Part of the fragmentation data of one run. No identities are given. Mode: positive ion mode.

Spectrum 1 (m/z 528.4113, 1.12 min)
+++ [50-100%]: 528.4081
++ [15-50%]: 493.3855, 511.3916
+ [0-15%]: 88.1154, 89.0612, 119.0863, 133.0869, 177.1149, 185.1946, 229.2199, 327.2008, 345.2810, 349.3077, 351.2510, 371.2281, 387.2478, 387.2869, 405.3728, 439.3567, 457.3491, 457.3732, 475.3802

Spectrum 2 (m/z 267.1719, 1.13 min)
+++ [50-100%]: 98.9845, 267.1725
++ [15-50%]: 155.0464, 211.1075
+ [0-15%]: 57.0720, 80.9767, 84.0761, 123.1148, 133.0643, 184.1432, 231.1624, 249.1849

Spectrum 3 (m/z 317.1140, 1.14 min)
+++ [50-100%]: 317.1158
++ [15-50%]: 256.9650, 264.2431, 282.2512, 300.2610
+ [0-15%]: 57.0736, 59.0636, 81.0719, 95.0825, 96.0881, 98.9775, 109.0978, 124.1207, 179.1428, 196.9189, 196.9566, 198.1538, 236.2469, 246.2313, 250.1918, 254.2403, 300.2226

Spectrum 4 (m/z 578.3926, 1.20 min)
+++ [50-100%]: 520.3392
++ [15-50%]: 578.3928
+ [0-15%]: 104.1069, 184.0725, 502.3274

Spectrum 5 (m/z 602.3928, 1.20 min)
+++ [50-100%]: 544.3396
++ [15-50%]: 602.3914
+ [0-15%]: 104.1080, 184.0732, 526.3297

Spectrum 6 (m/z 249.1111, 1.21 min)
+++ [50-100%]: 133.0646
++ [15-50%]: 105.0701, 249.1141
+ [0-15%]: 91.0539, 99.0430, 103.0544, 118.1265, 119.0842, 132.1363, 143.0796, 151.0747, 166.1338, 219.1219

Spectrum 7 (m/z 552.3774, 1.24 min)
+++ [50-100%]: 494.3226
++ [15-50%]: 184.0726, 552.3742
+ [0-15%]: 104.1078, 476.3118, 517.3884, 535.3998

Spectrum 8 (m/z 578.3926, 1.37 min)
+++ [50-100%]: 520.3389
+ [0-15%]: 104.1075, 184.0729, 451.1655, 502.3297, 518.3218, 578.3922

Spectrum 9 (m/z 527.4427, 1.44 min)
+++ [50-100%]: 527.4386
++ [15-50%]: 59.0636, 184.0733, 510.3205
+ [0-15%]: 104.1077, 219.1691, 240.0977, 299.1104, 313.2788, 386.2741, 410.2280, 455.1887, 467.2666, 478.3246, 492.3124, 492.3767, 495.3229, 497.7705, 502.3293, 510.3707, 518.3222, 519.3038

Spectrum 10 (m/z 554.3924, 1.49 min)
+++ [50-100%]: 496.3395
++ [15-50%]: 184.0736
+ [0-15%]: 104.1087, 478.3301, 554.3934

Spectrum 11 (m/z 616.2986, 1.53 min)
+++ [50-100%]: 518.3217, 534.2945, 616.2929
++ [15-50%]: 459.2479, 513.1903, 557.1692
+ [0-15%]: 104.1098, 203.0087, 262.0816, 304.0042, 360.0569, 441.1743, 453.1748, 475.2227, 482.7333, 497.3475, 498.3471, 513.2158, 556.2350, 556.2754, 557.1514

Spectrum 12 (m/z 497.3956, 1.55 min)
+++ [50-100%]: 184.0728, 185.0760, 479.3329
++ [15-50%]: 104.1082, 105.1115, 314.2779
+ [0-15%]: 60.0844, 86.0985, 87.1014, 125.0005, 166.0626, 258.1111, 259.1137, 313.2750, 420.2602, 495.7572

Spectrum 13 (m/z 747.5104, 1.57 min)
+++ [50-100%]: 496.3384
++ [15-50%]: 497.3367, 502.3488
+ [0-15%]: 104.1094, 133.0826, 184.0720, 443.2608, 443.2866, 444.2790, 478.3251, 503.3482, 515.3334, 518.3271, 519.3289, 522.3370, 547.3479, 548.3231, 548.3513

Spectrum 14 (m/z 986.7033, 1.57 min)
+++ [50-100%]: 518.3218
++ [15-50%]: 986.6952
+ [0-15%]: 459.2469, 496.3367, 762.9809, 763.4661, 763.4885

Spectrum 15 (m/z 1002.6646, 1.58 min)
+++ [50-100%]: 991.6719, 1002.6586
++ [15-50%]: 496.3408
+ [0-15%]: 459.2491, 518.3203, 534.2963

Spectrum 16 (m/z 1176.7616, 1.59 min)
+++ [50-100%]: 1010.6367, 1013.6573
++ [15-50%]: 518.3159, 991.6631, 992.6716, 993.6796, 1011.1413, 1013.6147, 1014.6611, 1176.7571
+ [0-15%]: 459.2539, 496.3376, 498.3382, 534.3060, 991.6186

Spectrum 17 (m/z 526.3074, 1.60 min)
+++ [50-100%]: 526.3027
++ [15-50%]: 104.1075, 459.2449, 518.3229
+ [0-15%]: 133.0901, 177.1088, 184.0743, 185.0741, 186.0735, 262.0808, 327.1991, 385.2738, 459.2766, 475.2034, 483.2344, 483.2517, 485.2989, 491.3714, 496.7705, 508.3459, 509.3776, 509.4026

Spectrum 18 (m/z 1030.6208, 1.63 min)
+++ [50-100%]: 1030.6328
+ [0-15%]: 475.2241, 476.2255, 496.3374, 497.3463, 498.3476, 518.3176, 534.2963, 535.3000

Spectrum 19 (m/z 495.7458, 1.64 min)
+++ [50-100%]: 184.0727
++ [15-50%]: 104.1071, 478.3282
+ [0-15%]: 86.0964, 124.9997, 166.0623, 258.1099, 313.2713, 419.2536

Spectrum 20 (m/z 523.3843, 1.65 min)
+++ [50-100%]: 184.0730, 505.3483
++ [15-50%]: 104.1081, 185.0760
+ [0-15%]: 86.0979, 105.1111, 124.9998, 258.1098, 340.2932, 446.2746, 521.6875

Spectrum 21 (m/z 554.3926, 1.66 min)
+++ [50-100%]: 496.3390
+ [0-15%]: 104.1076, 184.0732, 478.3300, 554.3929

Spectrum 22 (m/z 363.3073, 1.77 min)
+++ [50-100%]: 195.1229, 251.0486, 363.3029
++ [15-50%]: 133.0857, 303.2173, 346.0159
+ [0-15%]: 57.0692, 71.0837, 77.0415, 89.0611, 107.0701, 151.0954, 215.0329, 228.1639, 242.9530, 280.1691, 284.0200, 305.1512, 328.2720

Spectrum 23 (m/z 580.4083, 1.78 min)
+++ [50-100%]: 522.3568
++ [15-50%]: 580.4097
+ [0-15%]: 104.1075, 184.0741, 504.3449

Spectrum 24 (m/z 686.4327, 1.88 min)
+++ [50-100%]: 546.3175, 686.4332
+ [0-15%]: 104.1090, 184.0733, 203.0067, 431.0896, 532.3410, 535.3193, 548.2996, 591.1696, 603.1721, 626.4045, 627.3458, 669.5013

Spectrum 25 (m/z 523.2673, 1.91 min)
+++ [50-100%]: 184.0730, 505.3475
++ [15-50%]: 104.1078, 185.0756
+ [0-15%]: 86.0978, 105.1101, 124.9998, 340.2943, 521.6885, 523.2668

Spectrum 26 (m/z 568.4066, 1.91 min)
+++ [50-100%]: 510.3556
++ [15-50%]: 568.4093
+ [0-15%]: 104.1079, 184.0731, 492.3454

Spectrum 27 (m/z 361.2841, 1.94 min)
+++ [50-100%]: 59.0635, 361.2853
+ [0-15%]: 163.0770, 164.0768, 240.9870, 303.2142, 319.1926, 320.1995, 343.2742, 344.2737

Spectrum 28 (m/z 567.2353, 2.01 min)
+++ [50-100%]: 567.2381
+ [0-15%]: 59.0638, 104.1070, 319.1929, 377.3406, 403.2916, 447.2728, 448.2928, 466.1888, 507.1971, 507.2927, 507.3344, 508.3676, 509.3817, 513.4359, 523.1912, 526.2412, 532.4474, 549.4589, 550.4235, 550.4547, 565.4655

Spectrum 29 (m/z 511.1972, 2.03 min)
+++ [50-100%]: 184.0736, 455.1367, 511.1998
++ [15-50%]: 104.1085, 185.0760, 493.3472
+ [0-15%]: 86.0987, 105.1114, 125.0007, 166.0633, 328.2946

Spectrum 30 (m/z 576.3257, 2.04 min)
+++ [50-100%]: 576.3274
++ [15-50%]: 88.1142, 119.0867, 531.2752
+ [0-15%]: 133.0657, 235.1500, 263.1288, 307.1172, 397.2003, 411.1808

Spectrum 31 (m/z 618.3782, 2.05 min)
+++ [50-100%]: 618.3763
++ [15-50%]: 88.1143
+ [0-15%]: 88.0766, 119.0864, 531.2745, 616.3962

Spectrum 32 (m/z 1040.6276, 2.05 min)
+++ [50-100%]: 510.3553
++ [15-50%]: 1040.6198
+ [0-15%]: 508.3752, 509.3787

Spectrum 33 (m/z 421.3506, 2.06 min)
+++ [50-100%]: 239.1499
++ [15-50%]: 89.0615, 133.0858, 320.2011, 403.3548
+ [0-15%]: 59.0738, 88.1189, 133.1007, 149.0191, 171.1418, 177.1092, 195.1054, 239.2373, 256.9649, 294.2348, 300.9963, 313.9940, 338.9649, 375.3338, 403.3242, 404.2984

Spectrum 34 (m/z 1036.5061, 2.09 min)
+++ [50-100%]: 531.2736, 548.2998
++ [15-50%]: 1036.5038
+ [0-15%]: 119.0852, 397.2008, 411.1796, 547.2688

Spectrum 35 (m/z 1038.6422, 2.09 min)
+++ [50-100%]: 508.3753, 532.2759
++ [15-50%]: 531.2737, 533.2812, 549.3044, 550.3040, 1038.6411
+ [0-15%]: 119.0859, 397.2028, 398.2043, 548.3024

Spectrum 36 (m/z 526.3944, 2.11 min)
+++ [50-100%]: 509.1856
++ [15-50%]: 184.0731, 185.0772, 186.0771, 327.2022, 453.1235
+ [0-15%]: 89.0613, 125.0006, 133.0873, 177.1128, 223.0533, 279.1141, 321.0263, 335.1769, 397.0629, 508.3712, 509.4087

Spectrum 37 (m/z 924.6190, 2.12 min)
+++ [50-100%]: 377.3279, 394.3544
++ [15-50%]: 195.1230, 924.6231
+ [0-15%]: 531.2766

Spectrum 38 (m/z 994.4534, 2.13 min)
+++ [50-100%]: 433.1556, 489.2182, 994.4565
++ [15-50%]: 377.0932, 506.2448, 546.3511, 865.3043, 921.3666, 977.4296
+ [0-15%]: 464.3563

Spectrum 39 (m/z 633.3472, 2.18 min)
+++ [50-100%]: 573.4170
+ [0-15%]: 102.1288, 103.0882, 355.2827, 377.1991, 453.1854, 531.2772, 551.4405, 591.4275, 616.1852

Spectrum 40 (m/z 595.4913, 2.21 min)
+++ [50-100%]: 577.4799, 595.4863
++ [15-50%]: 559.4702, 560.4737, 578.4816
+ [0-15%]: 279.2350, 307.2661, 316.1998, 391.3571, 403.3594, 405.3696, 417.3398, 429.3705, 435.3471, 475.3149, 523.4435, 535.2817, 535.3198, 535.3563, 535.4557, 541.4732, 542.4753

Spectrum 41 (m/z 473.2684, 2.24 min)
+++ [50-100%]: 473.2646
++ [15-50%]: 59.0637, 295.1947
+ [0-15%]: 157.0219, 310.1776, 345.1916, 353.1568, 353.2394, 355.2172, 355.2512, 356.2814, 372.2159, 377.1919, 377.2073, 397.2343, 413.2093, 413.2585, 413.2805, 413.3398, 415.3265, 438.3735, 455.3448

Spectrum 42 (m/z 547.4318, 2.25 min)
+++ [50-100%]: 488.2837
++ [15-50%]: 487.2805
+ [0-15%]: 104.1084, 105.1114, 146.9823, 341.3065, 342.3088, 444.2567

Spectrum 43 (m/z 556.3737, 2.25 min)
+++ [50-100%]: 556.3724
++ [15-50%]: 497.2975
+ [0-15%]: 104.1059, 133.0875, 184.0748, 239.1519, 241.1768, 259.1980, 281.2413, 371.2249, 485.3972, 498.2809, 498.3594, 503.4016, 503.4259, 521.3352, 521.4186, 521.4537, 538.3626, 539.3372, 539.3592, 539.4277

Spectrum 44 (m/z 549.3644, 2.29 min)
+++ [50-100%]: 532.2769, 549.3626
++ [15-50%]: 119.0857, 490.2858
+ [0-15%]: 104.1074, 120.0892, 133.0644, 134.0665, 236.1541, 263.1248, 264.1323, 279.1210, 308.1255, 397.2028, 398.2039, 412.1887, 489.2850

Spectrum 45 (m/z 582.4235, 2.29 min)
+++ [50-100%]: 524.3704
+ [0-15%]: 104.1086, 184.0735, 506.3613, 582.4240

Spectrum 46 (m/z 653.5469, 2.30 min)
+++ [50-100%]: 653.5450
+ [0-15%]: 59.0644, 123.0920, 123.0991, 184.0724, 468.3736, 506.3689, 524.3696, 525.3519, 525.3802, 546.3533, 547.3508, 552.4349, 563.3253, 580.2468, 635.3075, 636.2986

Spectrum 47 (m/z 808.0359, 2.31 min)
+++ [50-100%]: 546.3521
++ [15-50%]: 487.2775, 808.0328

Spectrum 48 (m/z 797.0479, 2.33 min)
+++ [50-100%]: 524.3710, 546.3531
++ [15-50%]: 797.0402
+ [0-15%]: 104.1084, 184.0739, 487.2781, 506.3614

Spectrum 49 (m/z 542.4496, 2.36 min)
+++ [50-100%]: 542.4531
+ [0-15%]: 89.0614, 90.0653, 133.0866, 134.0897, 135.0905, 177.1120, 178.1164, 179.1174, 193.0838, 221.1365, 240.1558, 241.1552, 285.1829, 327.2025, 328.2045, 329.2063, 471.4172, 489.4236, 507.4377, 524.4379, 525.4279

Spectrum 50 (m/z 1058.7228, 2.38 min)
+++ [50-100%]: 1047.7363, 1058.7206
+ [0-15%]: 524.3717, 546.3520

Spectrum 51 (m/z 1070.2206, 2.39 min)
+++ [50-100%]: 546.3538, 1070.2153
++ [15-50%]: 487.2801, 547.3575
+ [0-15%]: 488.2880, 805.0350

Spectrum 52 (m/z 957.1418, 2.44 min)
+++ [50-100%]: 546.3561, 957.1401
++ [15-50%]: 547.3602, 617.1740
+ [0-15%]: 104.1067, 104.1116, 524.3672, 562.3268, 616.1426, 616.1763, 617.2067, 617.2242, 659.2918, 674.2338, 675.2140, 675.2384, 786.4861, 815.9807, 816.0137, 816.0384, 936.1227

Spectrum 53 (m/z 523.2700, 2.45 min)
+++ [50-100%]: 403.2129, 523.2736
++ [15-50%]: 463.2285, 505.4309
+ [0-15%]: 59.0638, 145.1067, 184.0770, 185.0770, 229.1962, 235.1460, 279.2347, 321.2111, 331.1524, 459.4191, 463.2008, 463.2767, 463.3800, 469.3968, 487.4059, 487.4273, 505.3960

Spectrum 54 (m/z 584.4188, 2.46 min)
+++ [50-100%]: 219.1753, 220.1789
+ [0-15%]: 371.2279, 511.2979, 526.3788, 531.4510, 549.4518, 567.4560

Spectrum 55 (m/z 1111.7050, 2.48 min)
+++ [50-100%]: 546.3517
++ [15-50%]: 1111.6943
+ [0-15%]: 473.3589, 474.2677, 474.3640, 475.3736, 487.2800, 617.4766, 659.2821

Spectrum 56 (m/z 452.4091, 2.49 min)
+++ [50-100%]: 239.1495
++ [15-50%]: 133.0864, 435.3695
+ [0-15%]: 89.0617, 151.0971, 177.1122, 195.1243

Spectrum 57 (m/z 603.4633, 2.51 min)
+++ [50-100%]: 321.2116, 603.4672
+ [0-15%]: 59.0676, 250.1836, 323.2744, 325.2963, 339.2200, 395.1790, 483.1623, 542.2201, 542.2458, 543.3836, 567.3922, 571.4388, 585.4443

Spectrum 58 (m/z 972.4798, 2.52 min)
+++ [50-100%]: 637.3052
++ [15-50%]: 581.2435, 654.3328, 972.4813
+ [0-15%]: 525.1807, 638.3101

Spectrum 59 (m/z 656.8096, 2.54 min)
+++ [50-100%]: 637.3044, 639.3120
++ [15-50%]: 581.2416, 583.2487, 654.3306, 656.8091
+ [0-15%]: 337.0237, 393.0845, 525.1802, 526.1815, 527.1844, 582.2466, 584.2473, 638.3112, 640.3170, 648.2921

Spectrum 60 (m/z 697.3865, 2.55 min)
+++ [50-100%]: 637.3056
++ [15-50%]: 581.2419
+ [0-15%]: 393.0876, 525.1808, 638.3121

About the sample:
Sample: run type: pooled QC
Project: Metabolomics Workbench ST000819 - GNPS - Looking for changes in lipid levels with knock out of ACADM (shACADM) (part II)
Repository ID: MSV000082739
